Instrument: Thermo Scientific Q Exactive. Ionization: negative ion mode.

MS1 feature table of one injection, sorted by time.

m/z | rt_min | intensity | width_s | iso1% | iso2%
72.009 | 9.00 | 1.1e5 | 5 | - | -
261.041 | 9.01 | 1.9e5 | 19 | - | -
194.045 | 9.01 | 1.7e5 | 9 | - | -
164.004 | 9.02 | 8.3e5 | 2 | - | -
140.963 | 9.02 | 1.0e5 | 2 | - | -
246.074 | 9.03 | 9.0e5 | 26 | - | -
199.037 | 9.03 | 4.2e5 | 8 | - | -
94.925 | 9.03 | 2.1e5 | 2 | - | -
118.066 | 9.03 | 1.1e5 | 23 | - | -
101.061 | 9.04 | 4.4e5 | 11 | - | -
247.078 | 9.04 | 1.4e5 | 22 | - | -
222.030 | 9.05 | 3.1e5 | 26 | - | -
165.069 | 9.05 | 3.0e5 | 24 | - | -
141.070 | 9.05 | 1.0e5 | 4 | - | -
260.059 | 9.05 | 3.2e5 | 27 | - | -
158.061 | 9.05 | 2.6e5 | 25 | - | -
210.931 | 9.05 | 1.7e5 | 31 | - | -
329.151 | 9.05 | 1.2e5 | 20 | - | -
72.009 | 9.05 | 1.1e5 | 3 | - | -
306.083 | 9.05 | 1.1e5 | 19 | 32 | -
166.075 | 9.06 | 2.5e5 | 28 | - | -
83.025 | 9.07 | 3.5e5 | 2 | - | -
119.050 | 9.07 | 1.2e5 | 28 | - | -
119.947 | 9.08 | 5.0e5 | 16 | - | -
351.132 | 9.08 | 1.7e5 | 16 | 23 | -
105.989 | 9.09 | 6.6e5 | 94 | - | -
106.041 | 9.09 | 2.3e5 | 2 | - | -
236.004 | 9.10 | 1.2e5 | 35 | - | -
249.049 | 9.10 | 1.1e5 | 20 | - | -
130.039 | 9.11 | 5.8e5 | 3 | - | -
83.025 | 9.12 | 3.4e5 | 5 | - | -
72.009 | 9.12 | 1.0e5 | 3 | - | -
317.148 | 9.14 | 1.8e5 | 21 | - | -
141.070 | 9.14 | 1.0e5 | 5 | - | -
217.999 | 9.15 | 1.5e5 | 11 | - | -
218.208 | 9.15 | 1.2e5 | 8 | - | -
72.009 | 9.15 | 1.1e5 | 2 | - | -
130.134 | 9.15 | 7.3e5 | 4 | - | -
302.106 | 9.15 | 3.0e5 | 22 | 12 | -
74.024 | 9.16 | 1.1e5 | 2 | - | -
83.025 | 9.16 | 3.2e5 | 1 | - | -
101.061 | 9.17 | 4.3e5 | 4 | - | -
115.076 | 9.18 | 4.0e5 | 2 | - | -
74.024 | 9.18 | 1.4e5 | 2 | - | -
225.055 | 9.18 | 1.0e5 | 7 | - | -
182.929 | 9.19 | 2.7e5 | 2 | - | -
130.040 | 9.19 | 9.0e5 | 2 | - | -
208.934 | 9.19 | 4.0e5 | 30 | - | -
94.925 | 9.19 | 2.7e5 | 25 | - | -
226.012 | 9.19 | 1.5e5 | 31 | - | -
218.002 | 9.19 | 1.3e5 | 5 | - | -
197.808 | 9.19 | 1.1e5 | 3 | - | -
83.025 | 9.20 | 3.8e5 | 2 | - | -
164.137 | 9.21 | 4.7e5 | 8 | - | -
83.025 | 9.22 | 3.8e5 | 3 | - | -
119.035 | 9.22 | 6.4e5 | 36 | 6 | -
134.047 | 9.22 | 5.0e5 | 4 | - | -
74.024 | 9.22 | 1.7e5 | 2 | - | -
119.947 | 9.23 | 4.8e5 | 4 | - | -
130.051 | 9.23 | 2.6e5 | 2 | - | -
164.002 | 9.23 | 2.4e5 | 3 | - | -
130.133 | 9.23 | 4.5e5 | 2 | - | -
164.141 | 9.23 | 2.6e5 | 6 | - | -
152.996 | 9.24 | 1.3e5 | 8 | - | -
101.061 | 9.24 | 4.2e5 | 5 | - | -
115.040 | 9.25 | 4.6e5 | 25 | - | -
101.024 | 9.25 | 4.2e5 | 5 | - | -
260.023 | 9.25 | 1.5e5 | 9 | - | -
93.046 | 9.25 | 1.6e5 | 8 | - | -
137.035 | 9.26 | 2.9e5 | 8 | - | -
141.070 | 9.26 | 1.1e5 | 9 | - | -
167.013 | 9.27 | 1.6e5 | 7 | - | -
130.051 | 9.29 | 6.5e5 | 8 | 7 | -
119.947 | 9.29 | 4.9e5 | 6 | - | -
74.024 | 9.30 | 3.4e5 | 5 | - | -
141.070 | 9.31 | 1.1e5 | 6 | - | -
83.025 | 9.31 | 4.5e5 | 7 | - | -
164.002 | 9.32 | 2.9e5 | 5 | - | -
144.045 | 9.32 | 1.5e5 | 54 | - | -
101.024 | 9.33 | 4.2e5 | 16 | - | -
271.047 | 9.33 | 1.4e5 | 13 | - | -
74.024 | 9.33 | 4.0e5 | 2 | - | -
106.041 | 9.33 | 1.8e5 | 1 | - | -
215.103 | 9.34 | 2.8e5 | 8 | - | -
92.928 | 9.35 | 2.9e5 | 4 | - | -
116.972 | 9.35 | 2.4e5 | 47 | - | -
200.023 | 9.36 | 2.7e5 | 25 | - | -
278.000 | 9.36 | 2.5e5 | 26 | - | -
140.963 | 9.36 | 1.1e5 | 21 | - | -
142.020 | 9.36 | 4.0e5 | 42 | - | -
232.068 | 9.37 | 1.3e5 | 30 | - | -
83.025 | 9.38 | 4.3e5 | 1 | - | -
138.019 | 9.38 | 4.1e5 | 2 | - | -
217.003 | 9.38 | 3.6e5 | 34 | - | -
235.953 | 9.38 | 3.5e5 | 30 | - | -
168.066 | 9.38 | 2.5e5 | 20 | - | -
131.139 | 9.38 | 1.1e5 | 15 | - | -
150.056 | 9.38 | 1.1e5 | 24 | - | -
162.839 | 9.38 | 3.1e5 | 21 | - | -
119.947 | 9.39 | 4.7e5 | 1 | - | -
160.842 | 9.39 | 3.3e5 | 21 | - | -
83.025 | 9.40 | 4.9e5 | 1 | - | -
173.009 | 9.40 | 1.4e5 | 27 | - | -
141.071 | 9.40 | 1.1e5 | 8 | - | -
196.025 | 9.40 | 1.3e5 | 24 | - | -
196.994 | 9.41 | 2.0e5 | 26 | - | -
175.001 | 9.41 | 1.6e5 | 27 | - | -
87.020 | 9.41 | 1.3e5 | 11 | - | -
143.991 | 9.41 | 1.0e5 | 12 | - | -
250.981 | 9.41 | 1.7e5 | 25 | - | -
95.025 | 9.41 | 1.2e5 | 233 | - | -
164.836 | 9.41 | 1.2e5 | 13 | - | -
224.165 | 9.42 | 4.4e5 | 21 | - | -
203.023 | 9.42 | 3.0e5 | 33 | - | -
215.065 | 9.42 | 2.7e5 | 10 | - | -
202.025 | 9.42 | 2.4e5 | 30 | - | -
336.148 | 9.42 | 1.5e5 | 9 | - | -
165.022 | 9.42 | 1.5e5 | 14 | - | -
83.025 | 9.43 | 4.6e5 | 21 | 6 | -
173.004 | 9.43 | 4.1e5 | 29 | - | -
272.099 | 9.43 | 3.0e5 | 17 | - | -
286.088 | 9.43 | 2.0e5 | 10 | - | -
334.093 | 9.43 | 1.8e5 | 8 | - | -
154.947 | 9.43 | 1.8e5 | 26 | - | -
215.014 | 9.43 | 1.6e5 | 13 | - | -
140.963 | 9.43 | 1.1e5 | 4 | - | -
250.111 | 9.44 | 9.0e5 | 11 | 9 | -
92.928 | 9.44 | 2.7e5 | 4 | - | -
191.019 | 9.44 | 1.7e5 | 33 | - | -
213.093 | 9.44 | 1.7e5 | 46 | - | -
343.172 | 9.44 | 1.3e5 | 10 | 28 | -
102.019 | 9.45 | 1.3e5 | 10 | - | -
221.030 | 9.45 | 1.2e5 | 15 | - | -
183.037 | 9.45 | 1.1e5 | 31 | - | -
134.047 | 9.45 | 5.5e5 | 62 | - | -
130.137 | 9.45 | 3.9e5 | 1 | - | -
172.957 | 9.45 | 3.3e5 | 31 | - | -
122.033 | 9.45 | 2.0e5 | 376 | - | -
139.984 | 9.45 | 1.3e5 | 15 | - | -
338.164 | 9.46 | 1.0e5 | 9 | - | -
115.040 | 9.47 | 4.5e5 | 9 | - | -
145.025 | 9.47 | 1.9e5 | 6 | - | -
71.013 | 9.47 | 1.6e5 | 70 | - | -
141.070 | 9.47 | 1.1e5 | 4 | - | -
321.130 | 9.47 | 1.1e5 | 4 | - | -
199.055 | 9.47 | 2.1e5 | 11 | - | -
190.036 | 9.47 | 1.4e5 | 16 | - | -
224.067 | 9.47 | 1.1e5 | 8 | - | -
106.041 | 9.47 | 1.1e5 | 5 | - | -
203.103 | 9.48 | 1.5e5 | 5 | - | -
74.024 | 9.48 | 1.8e5 | 5 | - | -
82.030 | 9.48 | 1.0e5 | 9 | - | -
322.069 | 9.49 | 4.2e5 | 9 | - | -
313.086 | 9.49 | 1.6e5 | 5 | - | -
196.061 | 9.49 | 4.9e5 | 8 | - | -
344.098 | 9.49 | 4.3e5 | 6 | 15 | -
317.048 | 9.49 | 3.4e5 | 7 | - | -
88.004 | 9.49 | 2.4e5 | 11 | - | -
217.083 | 9.49 | 1.5e5 | 6 | - | -
130.051 | 9.49 | 1.2e5 | 6 | - | -
126.019 | 9.50 | 4.0e5 | 10 | - | -
361.075 | 9.50 | 3.3e5 | 6 | - | -
215.067 | 9.50 | 2.2e5 | 5 | - | -
206.049 | 9.50 | 1.4e5 | 6 | - | -
259.120 | 9.51 | 1.7e5 | 6 | 12 | -
319.094 | 9.51 | 1.7e5 | 6 | - | -
286.141 | 9.51 | 1.4e5 | 6 | - | -
261.028 | 9.51 | 5.5e5 | 6 | - | -
175.024 | 9.51 | 5.3e5 | 7 | - | -
185.022 | 9.51 | 5.2e5 | 6 | - | -
158.020 | 9.51 | 3.9e5 | 6 | - | -
173.082 | 9.51 | 3.7e5 | 7 | - | -
139.051 | 9.51 | 3.4e5 | 6 | - | -
357.109 | 9.51 | 2.6e5 | 13 | - | -
177.040 | 9.51 | 1.3e5 | 7 | - | -
298.160 | 9.51 | 1.1e5 | 6 | - | -
196.072 | 9.52 | 3.6e5 | 7 | - | -
98.025 | 9.52 | 2.8e5 | 13 | - | -
250.068 | 9.52 | 2.3e5 | 6 | - | -
259.073 | 9.52 | 2.3e5 | 7 | - | -
158.939 | 9.52 | 2.2e5 | 13 | - | -
497.172 | 9.52 | 2.2e5 | 4 | 22 | -
203.067 | 9.52 | 1.9e5 | 6 | - | -
527.133 | 9.52 | 1.5e5 | 5 | 32 | -
145.050 | 9.52 | 1.3e5 | 7 | - | -
145.061 | 9.52 | 1.3e5 | 5 | - | -
575.142 | 9.52 | 1.3e5 | 5 | - | -
159.066 | 9.52 | 1.0e5 | 13 | - | -
306.040 | 9.53 | 2.7e5 | 6 | 29 | -
99.045 | 9.53 | 2.5e5 | 5 | - | -
294.094 | 9.53 | 2.1e5 | 6 | - | -
105.019 | 9.53 | 1.5e5 | 6 | - | -
171.066 | 9.53 | 1.5e5 | 8 | - | -
342.083 | 9.53 | 1.4e5 | 6 | - | -
675.095 | 9.53 | 1.2e5 | 4 | - | -
206.030 | 9.53 | 1.0e5 | 5 | - | -
221.066 | 9.53 | 6.8e5 | 6 | - | -
350.109 | 9.53 | 5.1e5 | 7 | 19 | -
173.093 | 9.53 | 4.2e5 | 7 | - | -
181.029 | 9.53 | 2.8e5 | 7 | - | -
165.019 | 9.53 | 2.3e5 | 6 | - | -
475.189 | 9.53 | 1.9e5 | 4 | - | -
333.043 | 9.53 | 1.6e5 | 6 | - | -
238.089 | 9.53 | 1.3e5 | 6 | - | -
454.197 | 9.53 | 1.3e5 | 4 | - | -
112.040 | 9.53 | 1.3e5 | 16 | - | -
199.969 | 9.54 | 5.3e5 | 8 | - | -
101.061 | 9.54 | 4.1e5 | 16 | - | -
96.960 | 9.54 | 1.6e5 | 14 | - | -
103.003 | 9.54 | 1.4e5 | 26 | - | -
436.969 | 9.54 | 1.3e5 | 4 | - | -
297.046 | 9.54 | 1.1e5 | 9 | - | -
284.267 | 9.54 | 1.1e5 | 175 | - | -
227.067 | 9.54 | 1.1e5 | 8 | - | -
279.094 | 9.55 | 3.5e5 | 6 | - | -
173.056 | 9.55 | 3.7e5 | 11 | 10 | -
114.019 | 9.55 | 1.3e5 | 15 | - | -
113.060 | 9.55 | 1.1e5 | 28 | - | -
295.050 | 9.56 | 3.1e5 | 9 | - | -
99.926 | 9.56 | 1.6e5 | 13 | - | -
135.894 | 9.57 | 4.9e5 | 10 | - | -
242.078 | 9.57 | 4.6e5 | 29 | - | -
132.900 | 9.57 | 2.1e5 | 9 | - | -
195.811 | 9.57 | 1.1e5 | 8 | - | -
87.045 | 9.58 | 3.9e5 | 39 | - | -
101.061 | 9.59 | 4.0e5 | 2 | - | -
170.079 | 9.59 | 1.7e5 | 20 | - | -
111.009 | 9.59 | 1.1e5 | 34 | - | -
92.928 | 9.59 | 2.4e5 | 3 | - | -
76.970 | 9.59 | 2.2e5 | 11 | - | -
131.043 | 9.60 | 1.9e5 | 7 | - | -
106.041 | 9.60 | 1.1e5 | 3 | - | -
120.016 | 9.61 | 1.4e5 | 71 | - | -
131.084 | 9.62 | 8.4e5 | 41 | - | -
101.061 | 9.62 | 3.8e5 | 1 | - | -
117.928 | 9.62 | 1.4e5 | 13 | - | -
194.906 | 9.63 | 1.9e5 | 10 | - | -
153.868 | 9.63 | 1.8e5 | 18 | - | -
137.892 | 9.63 | 1.4e5 | 12 | - | -
221.990 | 9.64 | 7.6e5 | 12 | - | -
283.264 | 9.64 | 5.4e5 | 200 | - | -
261.182 | 9.64 | 4.1e5 | 13 | 16 | -
92.928 | 9.64 | 3.9e5 | 2 | - | -
155.865 | 9.64 | 1.2e5 | 14 | - | -
166.064 | 9.64 | 1.0e5 | 10 | - | -
343.054 | 9.64 | 6.8e5 | 12 | 13 | -
283.164 | 9.64 | 5.7e5 | 14 | 15 | -
157.123 | 9.64 | 5.5e5 | 320 | - | -
171.139 | 9.64 | 3.0e5 | 323 | - | -
294.179 | 9.64 | 2.2e5 | 83 | - | -
190.043 | 9.64 | 1.3e5 | 12 | - | -
101.061 | 9.65 | 4.8e5 | 5 | - | -
228.064 | 9.65 | 1.5e5 | 38 | - | -
188.046 | 9.65 | 4.0e5 | 15 | - | -
131.138 | 9.65 | 2.1e5 | 9 | - | -
256.236 | 9.65 | 1.4e5 | 189 | - | -
74.024 | 9.65 | 1.1e5 | 7 | - | -
175.001 | 9.66 | 1.5e5 | 26 | - | -
87.045 | 9.66 | 3.5e5 | 10 | - | -
131.042 | 9.67 | 2.1e5 | 3 | - | -
130.138 | 9.67 | 1.1e5 | 3 | - | -
143.107 | 9.68 | 4.9e5 | 250 | - | -
210.931 | 9.68 | 1.0e5 | 13 | - | -
94.925 | 9.69 | 3.3e5 | 7 | - | -
267.090 | 9.69 | 1.5e5 | 57 | - | -
121.014 | 9.69 | 1.1e5 | 32 | - | -
116.972 | 9.69 | 2.5e5 | 29 | - | -
208.934 | 9.71 | 2.5e5 | 23 | - | -
131.042 | 9.72 | 1.8e5 | 4 | - | -
101.061 | 9.73 | 4.2e5 | 2 | - | -
94.925 | 9.73 | 3.1e5 | 6 | - | -
205.050 | 9.74 | 1.3e5 | 24 | - | -
119.947 | 9.75 | 4.9e5 | 3 | - | -
115.040 | 9.75 | 4.1e5 | 7 | - | -
101.061 | 9.75 | 4.1e5 | 1 | - | -
87.009 | 9.75 | 1.7e5 | 6 | - | -
74.024 | 9.75 | 1.0e5 | 8 | - | -
101.061 | 9.76 | 4.2e5 | 3 | - | -
235.072 | 9.76 | 1.0e5 | 19 | - | -
83.025 | 9.77 | 3.7e5 | 2 | - | -
131.043 | 9.77 | 1.2e5 | 7 | - | -
329.152 | 9.79 | 1.1e5 | 33 | - | -
119.947 | 9.81 | 5.1e5 | 3 | - | -
116.928 | 9.82 | 4.0e5 | 5 | - | -
94.925 | 9.83 | 3.4e5 | 2 | - | -
135.030 | 9.83 | 2.6e5 | 35 | - | -
350.109 | 9.83 | 2.0e5 | 16 | - | -
101.061 | 9.85 | 4.3e5 | 4 | - | -
83.025 | 9.85 | 3.7e5 | 2 | - | -
87.009 | 9.86 | 1.7e5 | 3 | - | -
119.947 | 9.87 | 5.6e5 | 13 | - | -
92.928 | 9.87 | 4.9e5 | 23 | - | -
94.925 | 9.87 | 3.0e5 | 8 | - | -
131.139 | 9.88 | 1.3e5 | 3 | - | -
83.025 | 9.90 | 3.9e5 | 4 | - | -
101.061 | 9.92 | 4.4e5 | 4 | - | -
87.009 | 9.92 | 1.6e5 | 4 | - | -
182.930 | 9.94 | 3.1e5 | 27 | - | -
138.019 | 9.96 | 3.7e5 | 3 | - | -
265.075 | 9.96 | 1.9e5 | 157 | - | -
121.944 | 9.97 | 1.9e5 | 25 | - | -
101.061 | 9.98 | 4.5e5 | 4 | - | -
94.925 | 10.00 | 2.3e5 | 3 | - | -
282.084 | 10.01 | 3.5e5 | 33 | - | -
87.045 | 10.01 | 3.1e5 | 2 | - | -
145.050 | 10.01 | 1.3e5 | 16 | - | -
131.042 | 10.01 | 1.3e5 | 6 | - | -
256.059 | 10.01 | 1.0e5 | 38 | - | -
184.927 | 10.02 | 1.6e5 | 27 | - | -
105.989 | 10.03 | 4.5e5 | 9 | - | -
101.061 | 10.03 | 4.1e5 | 1 | - | -
199.170 | 10.03 | 2.1e5 | 222 | - | -
83.025 | 10.05 | 4.0e5 | 10 | - | -
183.963 | 10.05 | 1.4e5 | 10 | - | -
79.957 | 10.05 | 4.0e5 | 3 | - | -
181.966 | 10.05 | 3.7e5 | 10 | - | -
328.962 | 10.05 | 1.1e5 | 9 | - | -
355.981 | 10.06 | 1.3e5 | 7 | - | -
138.019 | 10.06 | 3.8e5 | 15 | - | -
235.953 | 10.08 | 2.0e5 | 35 | - | -
105.989 | 10.09 | 4.9e5 | 3 | - | -
87.045 | 10.09 | 3.6e5 | 9 | - | -
418.000 | 10.09 | 1.8e5 | 10 | - | -
79.957 | 10.09 | 7.3e5 | 3 | - | -
131.139 | 10.09 | 1.3e5 | 9 | - | -
273.000 | 10.10 | 1.4e5 | 16 | - | -
543.015 | 10.10 | 1.1e5 | 10 | - | -
83.025 | 10.11 | 3.6e5 | 1 | - | -
101.061 | 10.12 | 4.5e5 | 3 | - | -
356.171 | 10.13 | 1.4e5 | 48 | 22 | -
286.978 | 10.13 | 1.3e5 | 21 | - | -
83.025 | 10.14 | 3.6e5 | 3 | - | -
499.051 | 10.14 | 2.3e5 | 10 | - | -
521.032 | 10.15 | 2.0e5 | 8 | 15 | -
251.018 | 10.15 | 1.5e5 | 20 | - | -
128.072 | 10.16 | 2.0e5 | 53 | - | -
187.003 | 10.16 | 2.0e5 | 36 | - | -
101.061 | 10.18 | 4.4e5 | 3 | - | -
125.007 | 10.18 | 4.2e5 | 35 | - | -
129.056 | 10.18 | 3.1e5 | 81 | - | -
83.025 | 10.19 | 4.2e5 | 5 | - | -
129.092 | 10.20 | 2.2e5 | 325 | - | -
277.084 | 10.20 | 1.8e5 | 12 | 14 | -
106.981 | 10.21 | 1.3e5 | 36 | - | -
115.076 | 10.22 | 4.5e5 | 157 | - | -
106.041 | 10.22 | 3.1e5 | 1 | - | -
123.963 | 10.22 | 7.1e5 | 13 | - | -
87.045 | 10.23 | 3.7e5 | 77 | - | -
126.011 | 10.23 | 3.5e5 | 36 | - | -
123.964 | 10.23 | 5.1e5 | 3 | - | -
124.051 | 10.24 | 6.8e5 | 2 | - | -
125.004 | 10.25 | 2.0e5 | 31 | - | -
87.009 | 10.27 | 1.8e5 | 21 | - | -
130.132 | 10.28 | 3.0e5 | 3 | - | -
247.166 | 10.28 | 2.6e5 | 13 | - | -
130.136 | 10.28 | 7.4e5 | 3 | 11 | -
112.985 | 10.28 | 1.3e5 | 133 | - | -
101.061 | 10.31 | 4.6e5 | 75 | - | -
123.964 | 10.31 | 5.4e5 | 5 | - | -
283.078 | 10.31 | 1.6e5 | 31 | - | -
124.051 | 10.33 | 6.1e5 | 6 | - | -
87.020 | 10.33 | 1.3e5 | 17 | - | -
149.047 | 10.40 | 3.7e5 | 61 | - | -
150.039 | 10.40 | 3.1e5 | 55 | - | -
230.046 | 10.41 | 1.4e5 | 43 | - | -
123.962 | 10.41 | 4.5e5 | 3 | - | -
123.963 | 10.43 | 5.2e5 | 8 | - | -
130.132 | 10.44 | 1.2e5 | 2 | - | -
124.052 | 10.45 | 4.0e5 | 2 | - | -
130.136 | 10.45 | 3.7e5 | 3 | - | -
124.984 | 10.49 | 1.1e5 | 9 | - | -
106.041 | 10.51 | 1.2e5 | 1 | - | -
124.051 | 10.53 | 4.4e5 | 7 | - | -
123.961 | 10.53 | 1.7e5 | 2 | - | -
96.045 | 10.53 | 1.4e5 | 15 | - | -
130.135 | 10.55 | 2.9e5 | 2 | - | -
184.025 | 10.56 | 1.5e5 | 13 | - | -
130.133 | 10.57 | 2.6e5 | 2 | - | -
140.035 | 10.58 | 2.7e5 | 15 | 8 | -
123.963 | 10.60 | 3.9e5 | 5 | - | -
130.040 | 10.60 | 2.6e5 | 7 | - | -
87.020 | 10.62 | 1.7e5 | 21 | - | -
123.964 | 10.66 | 3.5e5 | 2 | - | -
124.051 | 10.76 | 3.4e5 | 6 | - | -
152.048 | 10.78 | 1.6e5 | 41 | - | -
515.680 | 10.78 | 1.1e5 | 31 | 44 | -
241.086 | 10.79 | 2.0e5 | 41 | - | -
123.962 | 10.81 | 3.1e5 | 8 | - | -
130.039 | 10.81 | 1.2e5 | 5 | - | -
124.053 | 10.81 | 1.2e5 | 2 | - | -
102.056 | 10.82 | 2.0e5 | 41 | - | -
177.096 | 10.83 | 2.8e5 | 38 | - | -
297.145 | 10.83 | 1.5e5 | 22 | - | -
124.051 | 10.85 | 2.9e5 | 3 | - | -
123.964 | 10.88 | 2.3e5 | 3 | - | -
124.052 | 10.88 | 2.2e5 | 1 | - | -
130.040 | 10.88 | 1.0e5 | 1 | - | -
124.051 | 10.90 | 2.4e5 | 2 | - | -
140.963 | 10.93 | 1.2e5 | 9 | - | -
124.051 | 10.96 | 2.3e5 | 6 | - | -
